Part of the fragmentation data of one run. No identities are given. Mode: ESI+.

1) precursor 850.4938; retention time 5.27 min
|| m/z || norm. int. ||
|| 133.0863 || 7 ||
|| 163.0373 || 10 ||
|| 175.0945 || 6 ||
|| 185.1240 || 4 ||
|| 187.1443 || 5 ||
|| 191.0723 || 6 ||
|| 221.0791 || 5 ||
|| 221.1378 || 6 ||
|| 525.2869 || 5 ||
|| 850.4924 || 100 ||

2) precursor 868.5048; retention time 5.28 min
|| m/z || norm. int. ||
|| 136.0744 || 1 ||
|| 163.0379 || 1 ||
|| 177.0502 || 1 ||
|| 199.0932 || 1 ||
|| 264.1028 || 1 ||
|| 343.1631 || 1 ||
|| 377.2194 || 1 ||
|| 510.2332 || 1 ||
|| 866.6125 || 1 ||
|| 868.5054 || 100 ||

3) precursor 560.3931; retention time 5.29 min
|| m/z || norm. int. ||
|| 98.0945 || 1 ||
|| 120.0823 || 1 ||
|| 156.0972 || 1 ||
|| 163.0400 || 1 ||
|| 189.0537 || 1 ||
|| 217.1039 || 1 ||
|| 227.0755 || 1 ||
|| 398.3375 || 1 ||
|| 525.2835 || 1 ||
|| 560.3940 || 100 ||

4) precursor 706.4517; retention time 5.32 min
|| m/z || norm. int. ||
|| 120.0825 || 1 ||
|| 163.0381 || 2 ||
|| 180.0985 || 1 ||
|| 247.0900 || 1 ||
|| 300.1590 || 1 ||
|| 457.1890 || 1 ||
|| 704.2374 || 1 ||
|| 704.2894 || 1 ||
|| 704.4395 || 2 ||
|| 706.4528 || 100 ||

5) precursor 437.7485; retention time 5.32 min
|| m/z || norm. int. ||
|| 135.0445 || 20 ||
|| 137.0942 || 10 ||
|| 145.0266 || 28 ||
|| 163.0387 || 100 ||
|| 164.0416 || 15 ||
|| 197.0756 || 11 ||
|| 212.0701 || 10 ||
|| 331.1568 || 10 ||
|| 398.3445 || 13 ||
|| 436.1717 || 13 ||

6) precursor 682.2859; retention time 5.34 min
|| m/z || norm. int. ||
|| 147.0450 || 11 ||
|| 177.0543 || 7 ||
|| 179.0696 || 16 ||
|| 207.0650 || 33 ||
|| 208.0674 || 5 ||
|| 221.0810 || 100 ||
|| 222.0851 || 16 ||
|| 623.2117 || 13 ||
|| 624.2156 || 4 ||
|| 682.2849 || 11 ||

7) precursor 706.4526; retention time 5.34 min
|| m/z || norm. int. ||
|| 109.0652 || 2 ||
|| 120.0808 || 3 ||
|| 137.0583 || 2 ||
|| 180.1027 || 3 ||
|| 226.1124 || 3 ||
|| 341.2156 || 2 ||
|| 349.1298 || 2 ||
|| 546.1757 || 2 ||
|| 704.4445 || 3 ||
|| 706.4519 || 100 ||

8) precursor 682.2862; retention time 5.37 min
|| m/z || norm. int. ||
|| 147.0427 || 15 ||
|| 175.0384 || 10 ||
|| 179.0700 || 16 ||
|| 207.0656 || 32 ||
|| 208.0685 || 7 ||
|| 221.0810 || 100 ||
|| 222.0825 || 14 ||
|| 623.2080 || 13 ||
|| 624.2139 || 7 ||
|| 682.2811 || 12 ||

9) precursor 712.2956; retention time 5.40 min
|| m/z || norm. int. ||
|| 147.0431 || 10 ||
|| 175.0400 || 4 ||
|| 179.0702 || 9 ||
|| 207.0648 || 27 ||
|| 208.0672 || 5 ||
|| 251.0915 || 100 ||
|| 252.0951 || 14 ||
|| 403.1375 || 3 ||
|| 653.2205 || 5 ||
|| 712.2952 || 9 ||

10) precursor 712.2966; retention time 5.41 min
|| m/z || norm. int. ||
|| 147.0435 || 8 ||
|| 175.0368 || 5 ||
|| 179.0693 || 11 ||
|| 207.0653 || 28 ||
|| 208.0668 || 4 ||
|| 251.0912 || 100 ||
|| 252.0934 || 20 ||
|| 403.1383 || 5 ||
|| 653.2244 || 5 ||
|| 712.2954 || 11 ||

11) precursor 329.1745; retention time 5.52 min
|| m/z || norm. int. ||
|| 123.0432 || 19 ||
|| 143.0854 || 21 ||
|| 161.0578 || 24 ||
|| 213.0892 || 15 ||
|| 234.1037 || 15 ||
|| 235.1103 || 17 ||
|| 237.1266 || 14 ||
|| 251.1445 || 15 ||
|| 293.1522 || 23 ||
|| 329.1747 || 100 ||

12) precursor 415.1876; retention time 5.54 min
|| m/z || norm. int. ||
|| 136.0616 || 16 ||
|| 151.0749 || 7 ||
|| 180.1052 || 5 ||
|| 190.0868 || 5 ||
|| 219.0859 || 7 ||
|| 230.0791 || 10 ||
|| 290.1018 || 100 ||
|| 291.1054 || 24 ||
|| 292.1089 || 7 ||
|| 294.1372 || 6 ||

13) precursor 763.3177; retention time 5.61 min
|| m/z || norm. int. ||
|| 156.0753 || 18 ||
|| 163.0372 || 18 ||
|| 166.0898 || 20 ||
|| 346.1927 || 24 ||
|| 595.2490 || 32 ||
|| 638.2327 || 100 ||
|| 639.2366 || 70 ||
|| 640.2455 || 32 ||
|| 641.2468 || 25 ||
|| 763.3174 || 55 ||

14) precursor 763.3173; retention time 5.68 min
|| m/z || norm. int. ||
|| 390.1808 || 19 ||
|| 462.2012 || 100 ||
|| 463.2080 || 85 ||
|| 464.2133 || 40 ||
|| 587.2837 || 86 ||
|| 588.2889 || 34 ||
|| 638.2375 || 31 ||
|| 639.2407 || 35 ||
|| 640.2445 || 23 ||
|| 763.3138 || 38 ||

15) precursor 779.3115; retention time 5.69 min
|| m/z || norm. int. ||
|| 130.0874 || 26 ||
|| 285.1211 || 26 ||
|| 299.1388 || 49 ||
|| 460.1855 || 30 ||
|| 478.1953 || 63 ||
|| 479.2067 || 34 ||
|| 480.2017 || 24 ||
|| 585.2714 || 52 ||
|| 586.2732 || 42 ||
|| 654.2305 || 100 ||

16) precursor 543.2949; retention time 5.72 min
|| m/z || norm. int. ||
|| 177.0553 || 45 ||
|| 271.1430 || 35 ||
|| 297.1573 || 51 ||
|| 298.1642 || 32 ||
|| 299.1375 || 72 ||
|| 418.2126 || 53 ||
|| 419.2180 || 100 ||
|| 420.2222 || 46 ||
|| 421.2329 || 45 ||
|| 543.2921 || 37 ||

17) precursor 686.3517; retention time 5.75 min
|| m/z || norm. int. ||
|| 180.1014 || 29 ||
|| 303.1681 || 18 ||
|| 336.1267 || 20 ||
|| 438.1975 || 100 ||
|| 439.2021 || 81 ||
|| 440.2066 || 27 ||
|| 562.2706 || 51 ||
|| 684.3047 || 17 ||
|| 684.3264 || 19 ||
|| 686.3501 || 67 ||

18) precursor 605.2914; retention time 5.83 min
|| m/z || norm. int. ||
|| 166.0854 || 44 ||
|| 180.1013 || 76 ||
|| 301.1519 || 36 ||
|| 303.1657 || 35 ||
|| 343.1614 || 27 ||
|| 357.1811 || 100 ||
|| 358.1842 || 88 ||
|| 462.1997 || 34 ||
|| 463.2097 || 35 ||
|| 464.2225 || 27 ||

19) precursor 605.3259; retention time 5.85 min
|| m/z || norm. int. ||
|| 180.1019 || 32 ||
|| 301.1533 || 17 ||
|| 302.1511 || 7 ||
|| 303.1667 || 17 ||
|| 357.1795 || 100 ||
|| 358.1813 || 31 ||
|| 359.1851 || 7 ||
|| 480.2503 || 8 ||
|| 481.2493 || 8 ||
|| 605.3287 || 20 ||

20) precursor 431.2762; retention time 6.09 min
|| m/z || norm. int. ||
|| 105.0736 || 21 ||
|| 120.0832 || 26 ||
|| 123.1175 || 24 ||
|| 149.0926 || 28 ||
|| 159.1122 || 25 ||
|| 175.0362 || 20 ||
|| 295.1297 || 22 ||
|| 312.1046 || 20 ||
|| 429.2556 || 52 ||
|| 431.2765 || 100 ||

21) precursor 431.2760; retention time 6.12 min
|| m/z || norm. int. ||
|| 144.0443 || 60 ||
|| 162.1115 || 72 ||
|| 177.0886 || 30 ||
|| 273.1111 || 31 ||
|| 275.1431 || 28 ||
|| 277.2162 || 36 ||
|| 295.2250 || 78 ||
|| 306.0890 || 75 ||
|| 429.2495 || 41 ||
|| 431.2749 || 100 ||

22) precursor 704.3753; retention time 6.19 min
|| m/z || norm. int. ||
|| 343.1651 || 100 ||
|| 344.1679 || 24 ||
|| 345.1660 || 4 ||
|| 466.2343 || 12 ||
|| 467.2411 || 12 ||
|| 468.2433 || 7 ||
|| 589.2998 || 3 ||
|| 591.3173 || 83 ||
|| 592.3196 || 37 ||
|| 593.3200 || 8 ||

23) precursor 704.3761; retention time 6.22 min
|| m/z || norm. int. ||
|| 299.1385 || 3 ||
|| 343.1645 || 100 ||
|| 344.1686 || 24 ||
|| 466.2303 || 14 ||
|| 467.2394 || 13 ||
|| 468.2425 || 7 ||
|| 589.2999 || 3 ||
|| 591.3157 || 99 ||
|| 592.3197 || 38 ||
|| 593.3204 || 7 ||

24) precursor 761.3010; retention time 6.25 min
|| m/z || norm. int. ||
|| 297.1219 || 27 ||
|| 299.1368 || 26 ||
|| 300.1411 || 9 ||
|| 353.2279 || 9 ||
|| 583.2516 || 27 ||
|| 585.2685 || 100 ||
|| 586.2708 || 24 ||
|| 587.2798 || 20 ||
|| 759.2836 || 19 ||
|| 761.3071 || 22 ||

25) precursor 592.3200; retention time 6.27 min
|| m/z || norm. int. ||
|| 343.1639 || 100 ||
|| 344.1682 || 24 ||
|| 348.2021 || 13 ||
|| 406.2113 || 17 ||
|| 464.2155 || 31 ||
|| 465.2205 || 31 ||
|| 466.2280 || 20 ||
|| 467.2323 || 12 ||
|| 589.2968 || 19 ||
|| 590.3110 || 14 ||

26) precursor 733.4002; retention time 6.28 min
|| m/z || norm. int. ||
|| 163.0583 || 7 ||
|| 319.2480 || 5 ||
|| 343.1646 || 9 ||
|| 355.2629 || 100 ||
|| 356.2658 || 24 ||
|| 357.2697 || 4 ||
|| 373.2734 || 38 ||
|| 374.2766 || 13 ||
|| 464.2129 || 5 ||
|| 591.3155 || 6 ||

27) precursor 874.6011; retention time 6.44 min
|| m/z || norm. int. ||
|| 319.2404 || 7 ||
|| 337.2506 || 24 ||
|| 412.2834 || 100 ||
|| 413.2860 || 30 ||
|| 430.2945 || 65 ||
|| 431.2958 || 15 ||
|| 448.3036 || 20 ||
|| 449.3073 || 8 ||
|| 466.1954 || 11 ||
|| 466.3140 || 26 ||

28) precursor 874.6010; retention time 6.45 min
|| m/z || norm. int. ||
|| 319.2392 || 6 ||
|| 337.2521 || 30 ||
|| 412.2831 || 100 ||
|| 413.2870 || 26 ||
|| 430.2937 || 51 ||
|| 431.2959 || 20 ||
|| 448.3043 || 21 ||
|| 466.1938 || 10 ||
|| 466.3133 || 24 ||
|| 467.3189 || 8 ||

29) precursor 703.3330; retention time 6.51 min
|| m/z || norm. int. ||
|| 343.1646 || 60 ||
|| 381.1446 || 20 ||
|| 453.1642 || 48 ||
|| 454.1729 || 30 ||
|| 455.1791 || 63 ||
|| 456.1838 || 18 ||
|| 578.2484 || 100 ||
|| 579.2509 || 34 ||
|| 591.3165 || 24 ||
|| 703.3292 || 50 ||

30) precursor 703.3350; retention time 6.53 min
|| m/z || norm. int. ||
|| 381.1444 || 18 ||
|| 382.1488 || 5 ||
|| 453.1655 || 45 ||
|| 454.1716 || 41 ||
|| 455.1792 || 52 ||
|| 456.1833 || 14 ||
|| 578.2501 || 100 ||
|| 579.2519 || 43 ||
|| 580.2541 || 9 ||
|| 703.3341 || 38 ||

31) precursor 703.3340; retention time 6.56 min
|| m/z || norm. int. ||
|| 381.1439 || 11 ||
|| 411.1539 || 7 ||
|| 453.1653 || 46 ||
|| 454.1719 || 40 ||
|| 455.1796 || 53 ||
|| 456.1832 || 13 ||
|| 578.2495 || 100 ||
|| 579.2520 || 37 ||
|| 580.2548 || 11 ||
|| 703.3335 || 44 ||

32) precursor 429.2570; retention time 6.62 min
|| m/z || norm. int. ||
|| 144.0806 || 5 ||
|| 147.0428 || 10 ||
|| 147.1155 || 4 ||
|| 157.0976 || 10 ||
|| 299.1175 || 5 ||
|| 305.1068 || 5 ||
|| 328.1405 || 8 ||
|| 343.1592 || 5 ||
|| 353.2446 || 9 ||
|| 429.2564 || 100 ||

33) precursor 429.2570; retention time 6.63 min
|| m/z || norm. int. ||
|| 133.1033 || 7 ||
|| 147.0442 || 11 ||
|| 159.1140 || 9 ||
|| 162.1154 || 8 ||
|| 169.1010 || 14 ||
|| 242.1180 || 16 ||
|| 288.1223 || 13 ||
|| 292.2216 || 9 ||
|| 359.1847 || 7 ||
|| 429.2564 || 100 ||

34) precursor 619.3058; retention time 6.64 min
|| m/z || norm. int. ||
|| 299.1357 || 100 ||
|| 300.1401 || 19 ||
|| 475.9878 || 20 ||
|| 477.9833 || 23 ||
|| 494.2227 || 59 ||
|| 495.2290 || 36 ||
|| 539.9980 || 61 ||
|| 558.0104 || 17 ||
|| 587.2799 || 80 ||
|| 588.2810 || 31 ||

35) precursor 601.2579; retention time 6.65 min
|| m/z || norm. int. ||
|| 109.0973 || 7 ||
|| 133.0842 || 8 ||
|| 166.0882 || 8 ||
|| 177.1179 || 7 ||
|| 243.1083 || 8 ||
|| 285.1187 || 21 ||
|| 299.1366 || 100 ||
|| 300.1378 || 27 ||
|| 301.1486 || 7 ||
|| 343.1609 || 11 ||

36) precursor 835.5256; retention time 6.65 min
|| m/z || norm. int. ||
|| 389.2639 || 8 ||
|| 425.2244 || 8 ||
|| 427.2435 || 9 ||
|| 427.2722 || 11 ||
|| 429.2554 || 100 ||
|| 430.2565 || 27 ||
|| 431.2600 || 13 ||
|| 447.2635 || 11 ||
|| 591.3114 || 11 ||
|| 592.3163 || 9 ||

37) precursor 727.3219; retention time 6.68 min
|| m/z || norm. int. ||
|| 124.0771 || 22 ||
|| 167.0819 || 17 ||
|| 303.1775 || 16 ||
|| 343.1530 || 26 ||
|| 365.1451 || 87 ||
|| 366.1515 || 27 ||
|| 490.2240 || 21 ||
|| 613.2969 || 100 ||
|| 614.2949 || 25 ||
|| 615.2827 || 29 ||

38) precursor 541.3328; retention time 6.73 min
|| m/z || norm. int. ||
|| 131.0836 || 5 ||
|| 159.1142 || 6 ||
|| 227.1785 || 8 ||
|| 245.1520 || 9 ||
|| 319.2363 || 5 ||
|| 355.2619 || 100 ||
|| 356.2652 || 35 ||
|| 357.2675 || 7 ||
|| 373.2699 || 22 ||
|| 374.2687 || 5 ||

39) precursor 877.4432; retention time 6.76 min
|| m/z || norm. int. ||
|| 271.1607 || 15 ||
|| 343.1618 || 17 ||
|| 587.2770 || 19 ||
|| 627.2776 || 29 ||
|| 629.2940 || 81 ||
|| 630.2947 || 35 ||
|| 752.3687 || 20 ||
|| 753.3558 || 20 ||
|| 875.4255 || 30 ||
|| 877.4426 || 100 ||

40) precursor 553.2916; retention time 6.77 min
|| m/z || norm. int. ||
|| 130.0841 || 31 ||
|| 144.1010 || 30 ||
|| 145.1012 || 39 ||
|| 147.0795 || 22 ||
|| 159.1151 || 22 ||
|| 173.1324 || 24 ||
|| 187.1478 || 26 ||
|| 331.1887 || 31 ||
|| 502.2953 || 38 ||
|| 553.2898 || 100 ||

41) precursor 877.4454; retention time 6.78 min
|| m/z || norm. int. ||
|| 277.2101 || 20 ||
|| 465.2147 || 21 ||
|| 589.2930 || 19 ||
|| 627.2863 || 19 ||
|| 628.2770 || 20 ||
|| 629.2969 || 100 ||
|| 630.3019 || 40 ||
|| 752.3572 || 22 ||
|| 875.4271 || 55 ||
|| 877.4480 || 97 ||

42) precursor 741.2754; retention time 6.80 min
|| m/z || norm. int. ||
|| 163.0373 || 6 ||
|| 297.1210 || 16 ||
|| 298.1309 || 6 ||
|| 455.1437 || 8 ||
|| 523.2361 || 7 ||
|| 565.2435 || 11 ||
|| 583.2546 || 6 ||
|| 613.3005 || 7 ||
|| 723.2765 || 10 ||
|| 741.2721 || 100 ||

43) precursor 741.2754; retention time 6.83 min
|| m/z || norm. int. ||
|| 163.0384 || 9 ||
|| 297.1230 || 12 ||
|| 365.1453 || 8 ||
|| 443.1519 || 8 ||
|| 523.2354 || 10 ||
|| 565.2419 || 12 ||
|| 613.3029 || 9 ||
|| 723.2692 || 9 ||
|| 724.2633 || 10 ||
|| 741.2753 || 100 ||

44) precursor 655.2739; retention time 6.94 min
|| m/z || norm. int. ||
|| 133.0824 || 5 ||
|| 144.0732 || 5 ||
|| 163.0415 || 6 ||
|| 206.0860 || 6 ||
|| 207.0851 || 5 ||
|| 238.1061 || 16 ||
|| 239.1091 || 12 ||
|| 240.1127 || 6 ||
|| 353.1406 || 4 ||
|| 655.2741 || 100 ||

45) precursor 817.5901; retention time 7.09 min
|| m/z || norm. int. ||
|| 245.1534 || 13 ||
|| 319.2414 || 8 ||
|| 337.2525 || 21 ||
|| 355.2680 || 100 ||
|| 356.2681 || 96 ||
|| 357.2692 || 13 ||
|| 373.2768 || 98 ||
|| 374.2780 || 65 ||
|| 375.2795 || 7 ||
|| 391.2838 || 7 ||

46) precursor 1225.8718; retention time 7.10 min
|| m/z || norm. int. ||
|| 355.2653 || 83 ||
|| 356.2672 || 33 ||
|| 373.2767 || 100 ||
|| 374.2778 || 62 ||
|| 391.2840 || 16 ||
|| 799.5715 || 13 ||
|| 800.5746 || 7 ||
|| 817.5852 || 36 ||
|| 818.5870 || 29 ||
|| 819.5881 || 6 ||

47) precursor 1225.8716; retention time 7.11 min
|| m/z || norm. int. ||
|| 355.2649 || 80 ||
|| 356.2667 || 27 ||
|| 373.2763 || 100 ||
|| 374.2775 || 46 ||
|| 375.2792 || 6 ||
|| 391.2838 || 12 ||
|| 799.5717 || 10 ||
|| 800.5749 || 6 ||
|| 817.5845 || 33 ||
|| 818.5868 || 21 ||

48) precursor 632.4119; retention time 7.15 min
|| m/z || norm. int. ||
|| 355.2622 || 100 ||
|| 356.2654 || 39 ||
|| 357.2712 || 6 ||
|| 373.2718 || 18 ||
|| 429.2296 || 7 ||
|| 447.2411 || 30 ||
|| 448.2439 || 10 ||
|| 465.2504 || 50 ||
|| 466.2534 || 13 ||
|| 483.2641 || 8 ||

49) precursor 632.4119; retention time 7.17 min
|| m/z || norm. int. ||
|| 337.2514 || 8 ||
|| 355.2625 || 100 ||
|| 356.2657 || 28 ||
|| 373.2730 || 20 ||
|| 431.2764 || 7 ||
|| 447.2408 || 38 ||
|| 448.2433 || 7 ||
|| 465.2522 || 44 ||
|| 466.2540 || 14 ||
|| 483.2604 || 8 ||

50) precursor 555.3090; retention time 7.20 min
|| m/z || norm. int. ||
|| 130.0861 || 22 ||
|| 133.1005 || 18 ||
|| 144.1018 || 19 ||
|| 183.0613 || 24 ||
|| 189.1653 || 17 ||
|| 203.1786 || 18 ||
|| 267.1530 || 14 ||
|| 333.2063 || 16 ||
|| 357.2762 || 19 ||
|| 555.3088 || 100 ||

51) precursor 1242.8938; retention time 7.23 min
|| m/z || norm. int. ||
|| 355.2626 || 45 ||
|| 356.2671 || 16 ||
|| 373.2725 || 100 ||
|| 374.2768 || 24 ||
|| 391.2861 || 16 ||
|| 426.3204 || 85 ||
|| 427.3232 || 25 ||
|| 431.2762 || 20 ||
|| 817.5813 || 47 ||
|| 818.5830 || 24 ||

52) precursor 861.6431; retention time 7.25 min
|| m/z || norm. int. ||
|| 355.2623 || 31 ||
|| 373.2719 || 19 ||
|| 381.3141 || 27 ||
|| 399.3248 || 100 ||
|| 400.3275 || 30 ||
|| 414.2993 || 81 ||
|| 415.3023 || 31 ||
|| 417.3346 || 86 ||
|| 418.3377 || 28 ||
|| 432.3095 || 26 ||

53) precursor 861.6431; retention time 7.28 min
|| m/z || norm. int. ||
|| 355.2614 || 54 ||
|| 373.2732 || 39 ||
|| 381.3143 || 84 ||
|| 399.3243 || 100 ||
|| 400.3293 || 37 ||
|| 414.2994 || 62 ||
|| 415.3044 || 25 ||
|| 417.3354 || 87 ||
|| 418.3383 || 27 ||
|| 432.3079 || 26 ||

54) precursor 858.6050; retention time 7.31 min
|| m/z || norm. int. ||
|| 325.2531 || 45 ||
|| 343.2619 || 36 ||
|| 355.2625 || 43 ||
|| 373.2720 || 31 ||
|| 381.3144 || 50 ||
|| 399.3234 || 47 ||
|| 414.2996 || 100 ||
|| 415.3007 || 31 ||
|| 417.3335 || 61 ||
|| 432.3101 || 28 ||

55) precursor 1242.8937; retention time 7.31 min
|| m/z || norm. int. ||
|| 355.2614 || 50 ||
|| 356.2661 || 13 ||
|| 373.2737 || 100 ||
|| 374.2767 || 26 ||
|| 391.2825 || 15 ||
|| 426.3198 || 96 ||
|| 427.3238 || 32 ||
|| 431.2763 || 22 ||
|| 817.5800 || 34 ||
|| 818.5840 || 16 ||

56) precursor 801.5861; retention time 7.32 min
|| m/z || norm. int. ||
|| 213.1628 || 3 ||
|| 245.1531 || 5 ||
|| 319.2419 || 3 ||
|| 337.2518 || 7 ||
|| 355.2633 || 100 ||
|| 356.2664 || 30 ||
|| 357.2704 || 5 ||
|| 373.2735 || 39 ||
|| 374.2764 || 11 ||

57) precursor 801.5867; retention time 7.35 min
|| m/z || norm. int. ||
|| 245.1538 || 4 ||
|| 320.2477 || 3 ||
|| 337.2515 || 8 ||
|| 338.2509 || 3 ||
|| 355.2626 || 100 ||
|| 356.2649 || 27 ||
|| 357.2725 || 6 ||
|| 373.2729 || 46 ||
|| 374.2766 || 12 ||
|| 375.2778 || 4 ||

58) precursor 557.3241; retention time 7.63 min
|| m/z || norm. int. ||
|| 105.0675 || 33 ||
|| 122.0259 || 25 ||
|| 144.1006 || 24 ||
|| 147.1175 || 23 ||
|| 189.1634 || 21 ||
|| 280.1374 || 19 ||
|| 335.2204 || 65 ||
|| 504.3185 || 22 ||
|| 555.3031 || 23 ||
|| 557.3273 || 100 ||

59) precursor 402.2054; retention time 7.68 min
|| m/z || norm. int. ||
|| 169.0868 || 9 ||
|| 194.0959 || 8 ||
|| 222.0890 || 10 ||
|| 252.1354 || 12 ||
|| 264.1373 || 6 ||
|| 302.1182 || 21 ||
|| 303.1201 || 9 ||
|| 344.1275 || 5 ||
|| 387.1850 || 6 ||
|| 402.2050 || 100 ||

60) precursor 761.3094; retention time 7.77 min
|| m/z || norm. int. ||
|| 155.0716 || 31 ||
|| 241.1317 || 17 ||
|| 299.1371 || 94 ||
|| 300.1414 || 17 ||
|| 385.1630 || 12 ||
|| 386.1655 || 17 ||
|| 397.1590 || 18 ||
|| 457.1573 || 12 ||
|| 475.1707 || 100 ||
|| 476.1738 || 30 ||

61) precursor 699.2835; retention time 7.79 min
|| m/z || norm. int. ||
|| 163.0316 || 12 ||
|| 351.1041 || 11 ||
|| 397.1630 || 29 ||
|| 504.2401 || 11 ||
|| 562.2577 || 18 ||
|| 563.2671 || 22 ||
|| 564.2542 || 11 ||
|| 564.2817 || 13 ||
|| 583.2631 || 14 ||
|| 699.2833 || 100 ||

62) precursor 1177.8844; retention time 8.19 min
|| m/z || norm. int. ||
|| 339.2683 || 8 ||
|| 357.2825 || 100 ||
|| 357.8987 || 3 ||
|| 358.2831 || 70 ||
|| 359.2849 || 7 ||
|| 375.2901 || 30 ||
|| 376.2926 || 8 ||
|| 393.2994 || 4 ||
|| 785.5922 || 5 ||
|| 786.5947 || 2 ||

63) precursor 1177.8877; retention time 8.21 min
|| m/z || norm. int. ||
|| 339.2683 || 9 ||
|| 340.2712 || 3 ||
|| 357.2827 || 100 ||
|| 357.8990 || 4 ||
|| 358.2831 || 78 ||
|| 359.2851 || 8 ||
|| 375.2899 || 33 ||
|| 376.2923 || 8 ||
|| 393.2998 || 4 ||
|| 785.5913 || 5 ||

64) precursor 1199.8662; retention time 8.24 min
|| m/z || norm. int. ||
|| 357.2787 || 12 ||
|| 358.2802 || 4 ||
|| 415.2820 || 100 ||
|| 416.2849 || 29 ||
|| 417.2864 || 5 ||
|| 433.2913 || 18 ||
|| 434.2935 || 4 ||
|| 807.5703 || 5 ||
|| 808.5739 || 2 ||

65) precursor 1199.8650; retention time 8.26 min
|| m/z || norm. int. ||
|| 357.2784 || 14 ||
|| 358.2820 || 3 ||
|| 415.2813 || 100 ||
|| 416.2844 || 30 ||
|| 417.2867 || 4 ||
|| 433.2922 || 21 ||
|| 434.2924 || 7 ||
|| 807.5760 || 5 ||
|| 808.5718 || 3 ||

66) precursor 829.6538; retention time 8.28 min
|| m/z || norm. int. ||
|| 189.1631 || 7 ||
|| 203.1802 || 8 ||
|| 357.2780 || 44 ||
|| 358.2806 || 13 ||
|| 365.3185 || 8 ||
|| 383.3300 || 52 ||
|| 384.3344 || 15 ||
|| 401.3406 || 100 ||
|| 402.3430 || 29 ||
|| 419.3509 || 12 ||

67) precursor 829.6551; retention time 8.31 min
|| m/z || norm. int. ||
|| 243.2109 || 5 ||
|| 257.2239 || 6 ||
|| 357.2774 || 30 ||
|| 358.2820 || 5 ||
|| 365.3193 || 5 ||
|| 383.3312 || 23 ||
|| 384.3337 || 8 ||
|| 401.3402 || 100 ||
|| 402.3427 || 33 ||
|| 419.3520 || 13 ||

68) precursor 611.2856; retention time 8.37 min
|| m/z || norm. int. ||
|| 297.1214 || 60 ||
|| 298.1217 || 41 ||
|| 325.1517 || 80 ||
|| 357.2779 || 100 ||
|| 358.2781 || 31 ||
|| 365.3181 || 22 ||
|| 431.2461 || 43 ||
|| 449.2546 || 45 ||
|| 450.2576 || 27 ||
|| 611.2861 || 72 ||

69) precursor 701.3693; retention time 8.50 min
|| m/z || norm. int. ||
|| 299.1412 || 3 ||
|| 347.0867 || 6 ||
|| 359.1736 || 3 ||
|| 365.1028 || 5 ||
|| 399.1774 || 6 ||
|| 399.2602 || 4 ||
|| 412.1804 || 3 ||
|| 539.3165 || 11 ||
|| 540.3190 || 3 ||
|| 701.3699 || 100 ||

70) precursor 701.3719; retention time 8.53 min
|| m/z || norm. int. ||
|| 177.1183 || 5 ||
|| 289.1108 || 5 ||
|| 297.1124 || 6 ||
|| 299.1349 || 5 ||
|| 347.0853 || 5 ||
|| 359.1893 || 5 ||
|| 493.7454 || 5 ||
|| 539.3157 || 14 ||
|| 540.3174 || 5 ||
|| 701.3696 || 100 ||

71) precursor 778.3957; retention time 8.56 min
|| m/z || norm. int. ||
|| 155.0712 || 27 ||
|| 220.0342 || 23 ||
|| 313.2714 || 100 ||
|| 314.2762 || 16 ||
|| 315.2850 || 18 ||
|| 362.2649 || 20 ||
|| 514.2892 || 20 ||
|| 532.3014 || 82 ||
|| 533.3047 || 37 ||
|| 580.3259 || 17 ||

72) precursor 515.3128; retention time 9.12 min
|| m/z || norm. int. ||
|| 104.1071 || 41 ||
|| 146.9812 || 22 ||
|| 162.9489 || 5 ||
|| 184.0722 || 7 ||
|| 240.0987 || 5 ||
|| 313.2721 || 32 ||
|| 314.2745 || 5 ||
|| 459.2473 || 100 ||
|| 460.2519 || 9 ||
|| 478.3291 || 9 ||

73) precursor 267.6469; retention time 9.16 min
|| m/z || norm. int. ||
|| 112.9909 || 41 ||
|| 118.9214 || 25 ||
|| 124.9993 || 35 ||
|| 136.9300 || 53 ||
|| 154.9406 || 50 ||
|| 162.9471 || 77 ||
|| 163.9504 || 25 ||
|| 180.9559 || 26 ||
|| 184.0723 || 100 ||
|| 198.9659 || 29 ||

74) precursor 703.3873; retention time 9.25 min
|| m/z || norm. int. ||
|| 105.1157 || 9 ||
|| 125.1008 || 9 ||
|| 181.0972 || 10 ||
|| 407.1814 || 9 ||
|| 459.2478 || 14 ||
|| 500.1933 || 9 ||
|| 541.3275 || 22 ||
|| 622.0692 || 9 ||
|| 633.4241 || 10 ||
|| 703.3841 || 100 ||

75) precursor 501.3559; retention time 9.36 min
|| m/z || norm. int. ||
|| 119.0927 || 12 ||
|| 186.0854 || 12 ||
|| 195.0002 || 27 ||
|| 308.2925 || 15 ||
|| 314.2711 || 13 ||
|| 375.0964 || 12 ||
|| 379.3431 || 14 ||
|| 445.2705 || 16 ||
|| 499.3750 || 57 ||
|| 501.3552 || 100 ||

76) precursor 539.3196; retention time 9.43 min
|| m/z || norm. int. ||
|| 147.0436 || 6 ||
|| 152.8387 || 7 ||
|| 177.1152 || 6 ||
|| 186.1299 || 8 ||
|| 205.1600 || 13 ||
|| 280.1979 || 6 ||
|| 379.1147 || 6 ||
|| 410.2624 || 7 ||
|| 501.3152 || 7 ||
|| 539.3195 || 100 ||

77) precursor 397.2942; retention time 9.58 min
|| m/z || norm. int. ||
|| 144.1027 || 38 ||
|| 149.1353 || 28 ||
|| 155.0672 || 27 ||
|| 175.1443 || 33 ||
|| 187.1483 || 26 ||
|| 239.2406 || 36 ||
|| 319.1927 || 35 ||
|| 327.1791 || 37 ||
|| 341.2651 || 100 ||
|| 355.2153 || 30 ||

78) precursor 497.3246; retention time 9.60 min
|| m/z || norm. int. ||
|| 55.9339 || 6 ||
|| 104.1066 || 8 ||
|| 166.0941 || 7 ||
|| 184.0759 || 23 ||
|| 185.0780 || 6 ||
|| 313.2798 || 6 ||
|| 353.1803 || 6 ||
|| 455.3080 || 6 ||
|| 495.3039 || 9 ||
|| 497.3235 || 100 ||

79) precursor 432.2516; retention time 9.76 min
|| m/z || norm. int. ||
|| 123.0771 || 17 ||
|| 163.0280 || 17 ||
|| 167.0793 || 17 ||
|| 177.0913 || 20 ||
|| 224.1060 || 17 ||
|| 271.2010 || 17 ||
|| 273.2238 || 25 ||
|| 294.1807 || 41 ||
|| 295.1950 || 17 ||
|| 432.2535 || 100 ||

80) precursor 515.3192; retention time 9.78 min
|| m/z || norm. int. ||
|| 133.1046 || 7 ||
|| 138.0991 || 8 ||
|| 153.0229 || 8 ||
|| 155.1795 || 8 ||
|| 203.0639 || 8 ||
|| 217.1542 || 8 ||
|| 340.2964 || 8 ||
|| 413.0930 || 7 ||
|| 471.2683 || 9 ||
|| 515.3204 || 100 ||

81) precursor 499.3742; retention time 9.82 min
|| m/z || norm. int. ||
|| 184.0716 || 8 ||
|| 259.1699 || 9 ||
|| 265.0461 || 7 ||
|| 269.0414 || 7 ||
|| 323.2294 || 8 ||
|| 397.2061 || 7 ||
|| 419.3017 || 7 ||
|| 469.3634 || 13 ||
|| 497.3599 || 14 ||
|| 499.3756 || 100 ||

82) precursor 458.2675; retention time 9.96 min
|| m/z || norm. int. ||
|| 149.1317 || 10 ||
|| 165.0921 || 9 ||
|| 175.1458 || 8 ||
|| 222.0907 || 11 ||
|| 302.1149 || 17 ||
|| 303.1209 || 8 ||
|| 316.1262 || 8 ||
|| 337.2078 || 7 ||
|| 443.2476 || 8 ||
|| 458.2687 || 100 ||

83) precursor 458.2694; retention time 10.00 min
|| m/z || norm. int. ||
|| 133.1014 || 13 ||
|| 135.1225 || 22 ||
|| 165.0884 || 13 ||
|| 177.0894 || 21 ||
|| 189.0991 || 11 ||
|| 222.0923 || 18 ||
|| 302.1166 || 23 ||
|| 308.2007 || 12 ||
|| 455.3622 || 13 ||
|| 458.2657 || 100 ||

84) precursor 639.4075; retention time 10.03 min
|| m/z || norm. int. ||
|| 133.0825 || 9 ||
|| 142.0752 || 9 ||
|| 203.1266 || 9 ||
|| 262.1418 || 9 ||
|| 335.1218 || 12 ||
|| 353.1115 || 9 ||
|| 365.2621 || 9 ||
|| 553.2953 || 10 ||
|| 608.5753 || 12 ||
|| 639.4076 || 100 ||

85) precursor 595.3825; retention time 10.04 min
|| m/z || norm. int. ||
|| 142.9389 || 8 ||
|| 149.0232 || 10 ||
|| 175.8820 || 8 ||
|| 199.2049 || 8 ||
|| 272.1577 || 8 ||
|| 301.1424 || 25 ||
|| 302.1460 || 10 ||
|| 319.2233 || 68 ||
|| 535.3235 || 10 ||
|| 595.3823 || 100 ||

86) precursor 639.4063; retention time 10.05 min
|| m/z || norm. int. ||
|| 124.0826 || 11 ||
|| 147.9991 || 18 ||
|| 165.0916 || 11 ||
|| 170.0836 || 10 ||
|| 191.7819 || 14 ||
|| 221.1593 || 12 ||
|| 240.1407 || 10 ||
|| 343.2198 || 14 ||
|| 479.1873 || 10 ||
|| 639.4063 || 100 ||

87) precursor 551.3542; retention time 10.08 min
|| m/z || norm. int. ||
|| 93.9418 || 10 ||
|| 117.0553 || 9 ||
|| 145.1001 || 15 ||
|| 163.0400 || 12 ||
|| 186.0918 || 10 ||
|| 193.9710 || 10 ||
|| 283.9603 || 9 ||
|| 357.2779 || 24 ||
|| 443.4804 || 10 ||
|| 551.3558 || 100 ||

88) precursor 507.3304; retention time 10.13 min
|| m/z || norm. int. ||
|| 111.0419 || 14 ||
|| 177.1627 || 9 ||
|| 184.0752 || 13 ||
|| 210.9715 || 9 ||
|| 227.9743 || 9 ||
|| 331.2651 || 9 ||
|| 349.2274 || 13 ||
|| 380.7568 || 9 ||
|| 421.9473 || 9 ||
|| 507.3271 || 100 ||

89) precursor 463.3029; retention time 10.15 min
|| m/z || norm. int. ||
|| 109.1025 || 11 ||
|| 127.0141 || 17 ||
|| 156.0305 || 8 ||
|| 161.1363 || 9 ||
|| 175.1419 || 10 ||
|| 184.0726 || 9 ||
|| 269.0544 || 11 ||
|| 337.2716 || 12 ||
|| 338.2709 || 9 ||
|| 463.3030 || 100 ||

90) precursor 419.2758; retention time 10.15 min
|| m/z || norm. int. ||
|| 65.9383 || 11 ||
|| 119.0855 || 10 ||
|| 149.1286 || 13 ||
|| 155.0112 || 13 ||
|| 177.0199 || 9 ||
|| 234.0681 || 10 ||
|| 293.1302 || 12 ||
|| 321.1201 || 9 ||
|| 402.3050 || 9 ||
|| 419.2762 || 100 ||

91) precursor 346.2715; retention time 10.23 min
|| m/z || norm. int. ||
|| 123.1145 || 10 ||
|| 135.0975 || 10 ||
|| 158.9610 || 11 ||
|| 166.0582 || 10 ||
|| 171.1140 || 10 ||
|| 191.1270 || 10 ||
|| 206.0461 || 12 ||
|| 272.1573 || 11 ||
|| 326.3593 || 10 ||
|| 346.2703 || 100 ||

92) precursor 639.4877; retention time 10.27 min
|| m/z || norm. int. ||
|| 319.2235 || 7 ||
|| 321.2115 || 28 ||
|| 339.2206 || 100 ||
|| 340.2254 || 14 ||
|| 346.2705 || 11 ||
|| 357.2316 || 87 ||
|| 358.2334 || 20 ||
|| 375.2420 || 31 ||
|| 376.2454 || 6 ||
|| 639.4901 || 16 ||

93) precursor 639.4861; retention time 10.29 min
|| m/z || norm. int. ||
|| 319.2197 || 6 ||
|| 321.2091 || 25 ||
|| 339.2215 || 78 ||
|| 340.2244 || 12 ||
|| 346.2729 || 7 ||
|| 357.2301 || 100 ||
|| 358.2328 || 26 ||
|| 359.2344 || 6 ||
|| 375.2401 || 29 ||
|| 639.4867 || 20 ||

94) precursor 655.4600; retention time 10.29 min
|| m/z || norm. int. ||
|| 335.1708 || 10 ||
|| 337.1825 || 90 ||
|| 338.1845 || 19 ||
|| 339.1822 || 7 ||
|| 353.1873 || 7 ||
|| 355.1933 || 100 ||
|| 356.1945 || 22 ||
|| 357.1935 || 8 ||
|| 373.2012 || 9 ||
|| 655.4583 || 8 ||

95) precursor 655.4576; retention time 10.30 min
|| m/z || norm. int. ||
|| 165.0915 || 8 ||
|| 335.1718 || 7 ||
|| 337.1821 || 63 ||
|| 338.1864 || 12 ||
|| 339.1881 || 10 ||
|| 353.1948 || 13 ||
|| 354.1949 || 7 ||
|| 355.1922 || 100 ||
|| 356.1956 || 28 ||
|| 655.4548 || 8 ||

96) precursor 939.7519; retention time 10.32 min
|| m/z || norm. int. ||
|| 339.2192 || 18 ||
|| 340.2204 || 4 ||
|| 357.2310 || 38 ||
|| 358.2346 || 11 ||
|| 375.2414 || 17 ||
|| 376.2444 || 5 ||
|| 637.4672 || 6 ||
|| 639.4849 || 100 ||
|| 640.4882 || 40 ||
|| 641.4963 || 8 ||

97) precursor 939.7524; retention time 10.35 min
|| m/z || norm. int. ||
|| 339.2202 || 18 ||
|| 340.2258 || 5 ||
|| 355.2123 || 4 ||
|| 357.2303 || 44 ||
|| 358.2316 || 9 ||
|| 375.2424 || 19 ||
|| 376.2510 || 5 ||
|| 639.4838 || 100 ||
|| 640.4890 || 44 ||
|| 641.4962 || 14 ||

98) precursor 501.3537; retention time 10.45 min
|| m/z || norm. int. ||
|| 109.1088 || 7 ||
|| 165.0887 || 7 ||
|| 177.1337 || 7 ||
|| 216.1450 || 7 ||
|| 224.1490 || 7 ||
|| 228.9389 || 7 ||
|| 358.2358 || 11 ||
|| 378.1167 || 8 ||
|| 499.3707 || 20 ||
|| 501.3563 || 100 ||

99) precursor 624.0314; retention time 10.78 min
|| m/z || norm. int. ||
|| 165.0901 || 7 ||
|| 393.9677 || 4 ||
|| 413.9776 || 4 ||
|| 455.9823 || 4 ||
|| 475.9953 || 3 ||
|| 477.9903 || 8 ||
|| 540.0048 || 14 ||
|| 541.0049 || 4 ||
|| 558.0168 || 4 ||
|| 622.0294 || 100 ||

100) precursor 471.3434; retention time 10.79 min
|| m/z || norm. int. ||
|| 95.0876 || 12 ||
|| 145.1023 || 19 ||
|| 187.1170 || 12 ||
|| 267.1210 || 13 ||
|| 321.2751 || 15 ||
|| 337.2018 || 12 ||
|| 349.1738 || 12 ||
|| 408.1949 || 12 ||
|| 469.3034 || 12 ||
|| 471.3398 || 100 ||

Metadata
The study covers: Homo sapiens, Rattus norvegicus
Instrument: maXis
Preparation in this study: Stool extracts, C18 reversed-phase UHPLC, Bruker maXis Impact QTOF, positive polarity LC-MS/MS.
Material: stool
Method: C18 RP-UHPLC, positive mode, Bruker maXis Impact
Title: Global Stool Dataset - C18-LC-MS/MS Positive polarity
